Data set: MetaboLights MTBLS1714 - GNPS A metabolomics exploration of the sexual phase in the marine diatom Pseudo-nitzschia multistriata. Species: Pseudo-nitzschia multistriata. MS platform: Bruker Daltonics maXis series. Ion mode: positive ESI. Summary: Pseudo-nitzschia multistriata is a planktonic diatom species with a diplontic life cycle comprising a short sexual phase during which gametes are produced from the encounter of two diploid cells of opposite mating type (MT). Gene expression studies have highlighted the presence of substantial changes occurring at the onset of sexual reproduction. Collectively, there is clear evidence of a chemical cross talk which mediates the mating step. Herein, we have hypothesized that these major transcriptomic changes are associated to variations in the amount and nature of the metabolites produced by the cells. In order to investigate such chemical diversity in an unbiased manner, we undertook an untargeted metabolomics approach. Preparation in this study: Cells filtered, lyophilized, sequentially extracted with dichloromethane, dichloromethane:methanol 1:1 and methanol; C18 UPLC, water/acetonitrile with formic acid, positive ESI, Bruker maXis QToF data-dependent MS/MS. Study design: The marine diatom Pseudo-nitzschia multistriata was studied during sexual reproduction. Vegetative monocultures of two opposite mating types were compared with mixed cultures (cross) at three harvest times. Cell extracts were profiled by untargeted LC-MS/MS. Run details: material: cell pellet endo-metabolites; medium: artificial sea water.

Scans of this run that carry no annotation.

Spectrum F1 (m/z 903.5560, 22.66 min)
903.5622 100
886.5550 22
885.5511 33
626.2676 27
625.2647 70
565.2441 12
538.2553 22
537.2488 32
523.2338 15
504.2471 16
503.2442 45
493.2589 20
488.2195 14
466.2319 14
465.2283 35
451.2119 29
421.2375 21
420.2300 20

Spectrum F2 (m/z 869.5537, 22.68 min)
869.5559 100
593.2723 5
592.2629 9
591.2593 19
532.2433 6
531.2383 11
489.2275 5
488.2517 17
487.2484 47
474.2384 10
473.2319 15
472.2249 6
460.2227 6
459.2530 11
459.2168 11
445.2366 11
444.2295 10
429.2068 5

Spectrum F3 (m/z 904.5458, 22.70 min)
886.5524 33
885.5501 45
626.2667 44
625.2639 100
538.2534 33
537.2480 44
523.2322 20
504.2455 29
503.2427 71
493.2581 28
488.2190 22
478.2338 18
466.2302 23
465.2271 59
451.2116 42
421.2364 33
420.2291 35
405.2068 21

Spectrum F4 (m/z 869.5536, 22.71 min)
869.5565 100
592.2623 8
591.2591 18
532.2435 8
531.2381 13
489.2275 6
488.2518 19
487.2482 56
474.2386 13
473.2323 18
472.2249 7
460.2227 7
459.2531 12
459.2169 11
458.2451 5
445.2367 13
444.2298 12
429.2065 6

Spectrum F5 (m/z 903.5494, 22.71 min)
903.5613 100
886.5542 23
885.5505 34
626.2677 26
625.2647 70
538.2546 18
537.2483 29
523.2322 15
504.2464 18
503.2434 46
493.2588 18
488.2191 12
466.2311 15
465.2277 36
451.2120 29
421.2366 20
420.2303 18
405.2071 13

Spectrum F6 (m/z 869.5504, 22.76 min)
869.5552 100
592.2621 9
591.2589 20
532.2430 8
531.2378 13
488.2518 20
487.2482 56
475.2444 6
474.2385 13
473.2321 17
472.2244 7
460.2220 7
459.2531 13
459.2166 11
445.2368 13
444.2297 13
430.2127 5
429.2068 6

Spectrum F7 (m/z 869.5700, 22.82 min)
592.2629 11
591.2594 32
532.2432 14
531.2381 23
489.2275 9
488.2518 34
487.2485 100
474.2383 21
473.2324 32
472.2250 13
460.2228 10
459.2533 21
459.2173 20
458.2451 9
445.2370 23
444.2297 21
430.2136 9
429.2065 10

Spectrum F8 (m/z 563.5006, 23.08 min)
563.4993 100
561.5211 6
561.3949 12
226.9512 59
158.9641 6
90.9765 9

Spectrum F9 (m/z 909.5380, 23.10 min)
909.5479 100
633.2576 5
632.2537 25
631.2513 67
614.2447 3
613.2396 8
588.2635 2
587.2611 5
581.2155 3
556.2371 2
555.2353 7
538.2281 5
537.2255 15
523.2037 3
522.2003 6
508.1856 3
362.9258 2
226.9515 3

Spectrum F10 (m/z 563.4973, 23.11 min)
563.5006 100
561.3964 13
226.9513 69
158.9638 7
90.9765 19

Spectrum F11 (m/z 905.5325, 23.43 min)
905.5328 21
629.2346 38
628.2379 41
627.2351 100
567.2142 21
539.1843 9
496.1849 10
495.1906 16
494.1835 25
493.1786 15
480.1678 9
479.1618 19
460.2215 11
459.2159 13
430.9137 17
362.9265 14
226.9513 21
90.9766 18

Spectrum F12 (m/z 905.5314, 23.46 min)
905.5323 19
629.2343 30
628.2393 36
627.2352 100
626.2279 9
568.2191 12
567.2145 25
496.1855 7
495.1904 11
494.1843 17
493.1778 15
480.1672 8
479.1615 15
459.2158 13
430.9136 21
362.9258 19
226.9516 20
90.9765 26
